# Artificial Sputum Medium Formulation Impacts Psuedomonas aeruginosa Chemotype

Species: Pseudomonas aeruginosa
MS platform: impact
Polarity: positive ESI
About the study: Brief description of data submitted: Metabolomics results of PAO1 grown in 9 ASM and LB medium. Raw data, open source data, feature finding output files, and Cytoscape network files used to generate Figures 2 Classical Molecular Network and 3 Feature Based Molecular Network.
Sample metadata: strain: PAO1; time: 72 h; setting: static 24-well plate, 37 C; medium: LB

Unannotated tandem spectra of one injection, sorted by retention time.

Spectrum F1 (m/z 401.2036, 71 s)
1. 70.0642 : 37
2. 72.0819 : 4
3. 98.0632 : 3
4. 110.0728 : 5
5. 112.0756 : 3
6. 126.0607 : 3
7. 127.0604 : 4
8. 127.0884 : 6
9. 129.1023 : 4
10. 130.0545 : 6
11. 140.0678 : 5
12. 142.9537 : 3
13. 155.0821 : 28
14. 169.1346 : 17
15. 175.1151 : 4
16. 177.0077 : 3
17. 187.0698 : 5
18. 197.1292 : 13
19. 199.0169 : 3
20. 205.0812 : 10
21. 205.1081 : 3
22. 219.0755 : 5
23. 281.1114 : 3
24. 302.1353 : 100
25. 303.1405 : 10
26. 312.1193 : 4
27. 324.0362 : 5
28. 401.1980 : 11

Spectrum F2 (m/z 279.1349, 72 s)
1. 70.0659 : 14
2. 91.0543 : 19
3. 98.9748 : 100
4. 108.0448 : 9
5. 110.0631 : 6
6. 116.0715 : 19
7. 118.0686 : 5
8. 119.0485 : 8
9. 119.0680 : 8
10. 124.0878 : 13
11. 126.0583 : 5
12. 136.0770 : 94
13. 136.1309 : 8
14. 137.0767 : 7
15. 146.1316 : 4
16. 147.0464 : 4
17. 153.9877 : 9
18. 158.9959 : 27
19. 159.9762 : 5
20. 160.9913 : 5
21. 161.0150 : 6
22. 189.0680 : 5
23. 193.1003 : 4
24. 194.9972 : 4
25. 195.0218 : 6
26. 200.0668 : 4
27. 214.1247 : 5
28. 252.0352 : 5

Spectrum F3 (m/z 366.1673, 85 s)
1. 70.0644 : 23
2. 91.0560 : 5
3. 98.0586 : 4
4. 119.0491 : 4
5. 130.0576 : 6
6. 136.0770 : 24
7. 137.0803 : 5
8. 139.0840 : 4
9. 144.0871 : 5
10. 145.0052 : 4
11. 153.0747 : 4
12. 157.0939 : 4
13. 185.1315 : 5
14. 198.0299 : 4
15. 200.1377 : 4
16. 203.1039 : 100
17. 205.1194 : 4
18. 228.8840 : 4
19. 229.0968 : 6
20. 229.1556 : 5
21. 233.0976 : 4
22. 233.1298 : 5
23. 244.0072 : 4
24. 258.1146 : 4
25. 264.9967 : 11
26. 279.1323 : 4
27. 285.1320 : 7
28. 302.9089 : 6

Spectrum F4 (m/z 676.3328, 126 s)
1. 130.0483 : 5
2. 136.0753 : 6
3. 185.0936 : 8
4. 227.0612 : 5
5. 227.1063 : 6
6. 244.1304 : 15
7. 245.0771 : 7
8. 264.1335 : 6
9. 292.1322 : 6
10. 294.1099 : 5
11. 302.1351 : 23
12. 322.1101 : 6
13. 332.1448 : 22
14. 333.1483 : 6
15. 389.2007 : 7
16. 435.2006 : 8
17. 436.2409 : 5
18. 544.2903 : 5
19. 572.7937 : 5
20. 611.8110 : 72
21. 612.3127 : 43
22. 612.8182 : 20
23. 613.3146 : 7
24. 658.8115 : 5
25. 667.3267 : 24
26. 667.8295 : 32
27. 668.3186 : 13
28. 676.3337 : 100

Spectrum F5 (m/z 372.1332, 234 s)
1. 93.0437 : 4
2. 116.0712 : 13
3. 120.0805 : 4
4. 126.0921 : 4
5. 127.9571 : 4
6. 163.9977 : 4
7. 167.0802 : 4
8. 171.0928 : 5
9. 182.0847 : 14
10. 195.1405 : 4
11. 196.0630 : 6
12. 200.1004 : 4
13. 210.0792 : 78
14. 211.0862 : 100
15. 212.0881 : 16
16. 213.0873 : 5
17. 213.1181 : 4
18. 227.0915 : 7
19. 230.1174 : 4
20. 252.0879 : 5
21. 258.0795 : 5
22. 272.9423 : 6
23. 274.1235 : 5
24. 340.0825 : 4
25. 357.1082 : 6
26. 358.1135 : 5
27. 370.1244 : 6
28. 372.1332 : 61

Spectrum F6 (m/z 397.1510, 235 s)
1. 70.0672 : 4
2. 132.0642 : 6
3. 152.1219 : 4
4. 180.0702 : 5
5. 195.0909 : 15
6. 198.0806 : 5
7. 211.0871 : 52
8. 212.0905 : 11
9. 237.0993 : 3
10. 238.0963 : 7
11. 239.0803 : 4
12. 248.1157 : 4
13. 257.1419 : 3
14. 264.0758 : 13
15. 265.0811 : 5
16. 276.1126 : 6
17. 291.1228 : 4
18. 297.2260 : 3
19. 319.1205 : 100
20. 320.1223 : 24
21. 321.1440 : 4
22. 365.1247 : 70
23. 366.1290 : 16
24. 369.1601 : 4
25. 377.6796 : 3
26. 379.1459 : 8
27. 395.1919 : 6
28. 397.1490 : 26

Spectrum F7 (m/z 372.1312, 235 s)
1. 70.0645 : 5
2. 86.1014 : 4
3. 123.0766 : 4
4. 130.0504 : 4
5. 147.0883 : 6
6. 157.0780 : 3
7. 163.1136 : 3
8. 165.0677 : 4
9. 173.0917 : 4
10. 182.0824 : 7
11. 184.0832 : 4
12. 197.0690 : 6
13. 198.0718 : 4
14. 201.0496 : 3
15. 210.0797 : 64
16. 211.0865 : 100
17. 212.0926 : 18
18. 216.9791 : 3
19. 226.0489 : 4
20. 251.0937 : 4
21. 252.0873 : 10
22. 253.0855 : 6
23. 271.0951 : 4
24. 272.8522 : 4
25. 283.1021 : 4
26. 292.1480 : 4
27. 317.1619 : 4
28. 372.1340 : 61

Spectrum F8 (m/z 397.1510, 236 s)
1. 114.0557 : 4
2. 115.0560 : 6
3. 132.0629 : 9
4. 163.0509 : 4
5. 178.0667 : 4
6. 186.0522 : 4
7. 187.0490 : 4
8. 195.0928 : 10
9. 203.0793 : 4
10. 211.0882 : 52
11. 212.0931 : 9
12. 213.0922 : 5
13. 237.0944 : 5
14. 238.1003 : 10
15. 242.0488 : 4
16. 264.0775 : 15
17. 265.0793 : 6
18. 295.2015 : 4
19. 296.1988 : 5
20. 302.0871 : 4
21. 304.0961 : 4
22. 319.1194 : 100
23. 320.1220 : 19
24. 336.1702 : 4
25. 365.1237 : 46
26. 366.1313 : 11
27. 379.1491 : 8
28. 397.1506 : 18

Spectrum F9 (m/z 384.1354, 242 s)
1. 70.0670 : 2
2. 83.0508 : 3
3. 111.0678 : 2
4. 154.0892 : 2
5. 167.1190 : 2
6. 169.0783 : 2
7. 174.0589 : 4
8. 175.1009 : 2
9. 181.9707 : 2
10. 182.0874 : 2
11. 183.1001 : 2
12. 195.0569 : 2
13. 211.0856 : 52
14. 212.0916 : 8
15. 217.1695 : 2
16. 223.0864 : 100
17. 223.2010 : 2
18. 224.0923 : 15
19. 236.1380 : 2
20. 244.0738 : 2
21. 255.1141 : 2
22. 267.0490 : 2
23. 320.1552 : 2
24. 352.1299 : 3
25. 366.1266 : 15
26. 369.1147 : 5
27. 384.1384 : 12

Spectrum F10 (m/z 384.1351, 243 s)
1. 102.0677 : 5
2. 117.0598 : 5
3. 143.0534 : 5
4. 174.0538 : 13
5. 184.0470 : 5
6. 185.0200 : 5
7. 196.0659 : 11
8. 203.0815 : 5
9. 211.0869 : 90
10. 212.0884 : 15
11. 213.1003 : 6
12. 218.0774 : 5
13. 223.0872 : 100
14. 224.0896 : 32
15. 232.0866 : 5
16. 242.0957 : 4
17. 248.1636 : 5
18. 261.1028 : 5
19. 262.1852 : 5
20. 274.9503 : 4
21. 308.0684 : 5
22. 351.1014 : 10
23. 366.1255 : 37
24. 367.1249 : 7
25. 369.1118 : 8
26. 371.1366 : 4
27. 377.9551 : 5
28. 384.1364 : 23

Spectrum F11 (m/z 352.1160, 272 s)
1. 84.0426 : 5
2. 85.0267 : 4
3. 90.9388 : 5
4. 93.0690 : 8
5. 126.0654 : 5
6. 136.9899 : 4
7. 140.0024 : 4
8. 151.0769 : 4
9. 158.0622 : 8
10. 165.0899 : 5
11. 168.9985 : 6
12. 174.0916 : 4
13. 178.1574 : 4
14. 182.0852 : 5
15. 182.1298 : 5
16. 202.1049 : 5
17. 218.0264 : 4
18. 225.0797 : 4
19. 227.9964 : 5
20. 228.1675 : 4
21. 232.1727 : 5
22. 255.1135 : 5
23. 319.0935 : 5
24. 333.2155 : 4
25. 334.1078 : 13
26. 335.1075 : 17
27. 350.1011 : 11
28. 352.1143 : 100

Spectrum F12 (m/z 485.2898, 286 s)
1. 76.0408 : 4
2. 107.0848 : 8
3. 148.1191 : 4
4. 157.1016 : 4
5. 158.0809 : 21
6. 159.1173 : 5
7. 169.1053 : 6
8. 185.1337 : 6
9. 187.1160 : 4
10. 198.1087 : 4
11. 199.1479 : 5
12. 200.1577 : 4
13. 209.1335 : 14
14. 213.1662 : 15
15. 225.1658 : 7
16. 227.1421 : 12
17. 227.1786 : 5
18. 241.1593 : 6
19. 253.1965 : 6
20. 319.2417 : 29
21. 320.2471 : 9
22. 337.2540 : 48
23. 338.2562 : 25
24. 412.2859 : 100
25. 413.2844 : 25
26. 424.2525 : 5
27. 430.2944 : 25
28. 470.2871 : 15

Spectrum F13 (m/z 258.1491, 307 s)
1. 98.9747 : 59
2. 99.9776 : 8
3. 132.0447 : 6
4. 144.0446 : 15
5. 146.0611 : 16
6. 154.0650 : 7
7. 158.0170 : 7
8. 158.0600 : 28
9. 158.9955 : 9
10. 159.0686 : 28
11. 162.0555 : 25
12. 172.0749 : 12
13. 173.0800 : 9
14. 174.0593 : 6
15. 175.0626 : 31
16. 176.0691 : 10
17. 183.0687 : 25
18. 184.0754 : 59
19. 185.0806 : 14
20. 186.0548 : 8
21. 188.0708 : 8
22. 189.0777 : 6
23. 198.0910 : 71
24. 199.0975 : 15
25. 210.0922 : 10
26. 212.1044 : 16
27. 240.1378 : 9
28. 258.1493 : 100

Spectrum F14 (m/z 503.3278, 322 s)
1. 242.1543 : 9
2. 243.1576 : 3
3. 244.1696 : 100
4. 245.1736 : 20
5. 246.1770 : 3
6. 260.1639 : 80
7. 261.1691 : 20

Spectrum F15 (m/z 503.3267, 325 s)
1. 242.1540 : 11
2. 243.1581 : 3
3. 244.1693 : 100
4. 245.1726 : 16
5. 260.1644 : 81
6. 261.1683 : 15

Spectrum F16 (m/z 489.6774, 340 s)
1. 268.0968 : 33
2. 269.0999 : 4
3. 270.1008 : 2
4. 280.0632 : 6
5. 281.0698 : 3
6. 298.0773 : 4
7. 305.0825 : 19
8. 306.0840 : 4
9. 314.0874 : 17
10. 319.0970 : 34
11. 320.1035 : 3
12. 328.1010 : 31
13. 329.1086 : 4
14. 333.1112 : 100
15. 334.1125 : 7
16. 335.1081 : 3
17. 342.0620 : 3
18. 342.1168 : 60
19. 343.1196 : 9
20. 370.0968 : 4
21. 388.1104 : 3
22. 412.1107 : 3
23. 489.6799 : 18

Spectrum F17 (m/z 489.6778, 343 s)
1. 268.0966 : 36
2. 269.1024 : 5
3. 280.0649 : 8
4. 298.0775 : 4
5. 305.0805 : 24
6. 314.0880 : 23
7. 316.0896 : 4
8. 319.0967 : 41
9. 320.0971 : 3
10. 324.0563 : 2
11. 328.1024 : 33
12. 329.1053 : 4
13. 333.1119 : 100
14. 334.1153 : 13
15. 335.1058 : 3
16. 342.0716 : 2
17. 342.1175 : 80
18. 343.1202 : 6
19. 370.0956 : 4
20. 388.1072 : 5
21. 489.6790 : 10

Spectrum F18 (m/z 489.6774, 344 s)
1. 215.0907 : 4
2. 240.0636 : 4
3. 268.0964 : 30
4. 269.1011 : 7
5. 280.0612 : 9
6. 298.0811 : 7
7. 305.0848 : 9
8. 306.1122 : 5
9. 314.0896 : 12
10. 316.0858 : 7
11. 316.1251 : 4
12. 319.0983 : 42
13. 320.1035 : 4
14. 321.0794 : 4
15. 321.8046 : 4
16. 324.0552 : 4
17. 328.1010 : 20
18. 329.1039 : 4
19. 333.1126 : 100
20. 333.8904 : 4
21. 334.1154 : 12
22. 342.1195 : 52
23. 343.1232 : 12
24. 360.0739 : 5
25. 377.0554 : 4
26. 412.1088 : 11
27. 413.1174 : 5
28. 489.6736 : 21

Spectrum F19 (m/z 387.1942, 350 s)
1. 81.0714 : 3
2. 83.0501 : 5
3. 130.0558 : 5
4. 130.0883 : 3
5. 145.0963 : 3
6. 147.1199 : 5
7. 148.9808 : 3
8. 174.0552 : 5
9. 174.8984 : 3
10. 175.0155 : 100
11. 176.0211 : 5
12. 177.0224 : 3
13. 177.1439 : 3
14. 191.1280 : 3
15. 201.1212 : 3
16. 203.1221 : 3
17. 226.1245 : 3
18. 227.0493 : 9
19. 231.0782 : 15
20. 243.1152 : 5
21. 248.0170 : 3
22. 257.0284 : 3
23. 275.0693 : 32
24. 283.1075 : 3
25. 305.1378 : 3
26. 331.1302 : 63
27. 332.1301 : 9
28. 387.1945 : 9

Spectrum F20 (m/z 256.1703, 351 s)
1. 142.9538 : 3
2. 146.0609 : 9
3. 159.0678 : 100
4. 160.0757 : 4
5. 168.0807 : 6
6. 172.0757 : 40
7. 173.0828 : 5
8. 174.0563 : 6
9. 175.0631 : 14
10. 184.0755 : 39
11. 185.0835 : 31
12. 186.0553 : 36
13. 186.0905 : 9
14. 187.0999 : 2
15. 188.0733 : 4
16. 200.0734 : 5
17. 200.1067 : 2
18. 202.0873 : 3
19. 256.1695 : 52

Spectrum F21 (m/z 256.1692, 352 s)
1. 142.9548 : 3
2. 146.0593 : 6
3. 158.0610 : 3
4. 159.0680 : 100
5. 160.0723 : 3
6. 168.0803 : 5
7. 172.0753 : 31
8. 173.0839 : 12
9. 174.0547 : 4
10. 175.0641 : 15
11. 184.0760 : 44
12. 185.0824 : 28
13. 186.0549 : 32
14. 186.0913 : 9
15. 188.0721 : 8
16. 198.0910 : 5
17. 200.0721 : 2
18. 201.0812 : 2
19. 256.1696 : 62

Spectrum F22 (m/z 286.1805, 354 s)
1. 118.0669 : 2
2. 130.0628 : 2
3. 132.0433 : 3
4. 144.0466 : 5
5. 146.0609 : 2
6. 158.0600 : 11
7. 159.0686 : 21
8. 160.0750 : 8
9. 162.0544 : 15
10. 172.0752 : 6
11. 173.0819 : 3
12. 174.0533 : 5
13. 175.0623 : 16
14. 183.0688 : 3
15. 184.0753 : 14
16. 185.0820 : 5
17. 186.0570 : 3
18. 186.0910 : 5
19. 188.0706 : 9
20. 189.0755 : 2
21. 198.0904 : 8
22. 199.0974 : 2
23. 200.0715 : 15
24. 201.0783 : 14
25. 202.0850 : 7
26. 212.1069 : 3
27. 226.1251 : 2
28. 286.1798 : 100

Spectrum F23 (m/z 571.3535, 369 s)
1. 105.0315 : 6
2. 111.0462 : 4
3. 151.0847 : 5
4. 201.0786 : 3
5. 209.0135 : 3
6. 209.0886 : 3
7. 232.0637 : 3
8. 242.1492 : 3
9. 256.1759 : 3
10. 257.0785 : 4
11. 261.0695 : 3
12. 269.1421 : 3
13. 271.1884 : 4
14. 274.1843 : 6
15. 286.1803 : 100
16. 287.1870 : 18
17. 290.0849 : 3
18. 300.2005 : 13
19. 309.1024 : 3
20. 338.7845 : 3
21. 352.1920 : 3
22. 378.0191 : 3
23. 399.2045 : 3
24. 403.2350 : 3
25. 409.0796 : 4
26. 443.9985 : 4
27. 527.3997 : 3
28. 569.1171 : 3

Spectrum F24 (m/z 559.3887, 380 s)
1. 270.1853 : 51
2. 271.1888 : 13
3. 272.2010 : 87
4. 273.2043 : 18
5. 288.1958 : 100
6. 289.1992 : 21
7. 290.2014 : 2
8. 292.1693 : 3

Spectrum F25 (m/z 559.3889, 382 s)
1. 159.0697 : 3
2. 270.1853 : 49
3. 271.1895 : 14
4. 272.2007 : 91
5. 273.2042 : 18
6. 288.1960 : 100
7. 289.1999 : 20
8. 292.1674 : 25
9. 293.1717 : 2
10. 294.1848 : 6

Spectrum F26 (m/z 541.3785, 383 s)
1. 270.1850 : 85
2. 271.1883 : 17
3. 272.2006 : 100
4. 273.2039 : 16

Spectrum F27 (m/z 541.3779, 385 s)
1. 270.1848 : 100
2. 271.1886 : 25
3. 272.2009 : 54
4. 273.2040 : 9

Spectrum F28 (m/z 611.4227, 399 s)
1. 298.2165 : 99
2. 299.2214 : 27
3. 300.2268 : 3
4. 313.2340 : 5
5. 314.2121 : 100
6. 315.2171 : 14
7. 316.2204 : 3

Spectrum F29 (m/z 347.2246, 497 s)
1. 62.9927 : 10
2. 81.0430 : 6
3. 87.0272 : 9
4. 89.0053 : 100
5. 101.0588 : 6
6. 104.9993 : 25
7. 112.9557 : 5
8. 114.0166 : 5
9. 115.0238 : 13
10. 119.0183 : 5
11. 120.0457 : 6
12. 121.0119 : 5
13. 133.0307 : 37
14. 143.0152 : 93
15. 144.0228 : 12
16. 145.0088 : 9
17. 161.0269 : 28
18. 175.0194 : 5
19. 179.1187 : 6
20. 211.0968 : 6
21. 227.1061 : 5
22. 330.1757 : 6

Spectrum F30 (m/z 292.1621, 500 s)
1. 95.0864 : 4
2. 145.0539 : 5
3. 148.0782 : 3
4. 158.0768 : 4
5. 159.0679 : 100
6. 160.0695 : 5
7. 161.0824 : 4
8. 163.1008 : 8
9. 170.0800 : 4
10. 172.0768 : 8
11. 173.0854 : 24
12. 174.0924 : 3
13. 178.0770 : 5
14. 184.0776 : 5
15. 189.1125 : 3
16. 221.1331 : 9
17. 227.1341 : 4
18. 228.1374 : 6
19. 233.1338 : 4
20. 235.1496 : 4
21. 242.1356 : 7
22. 242.1542 : 6
23. 255.1294 : 5
24. 256.1531 : 8
25. 268.0939 : 4
26. 269.1413 : 4
27. 278.1476 : 11
28. 292.1639 : 20
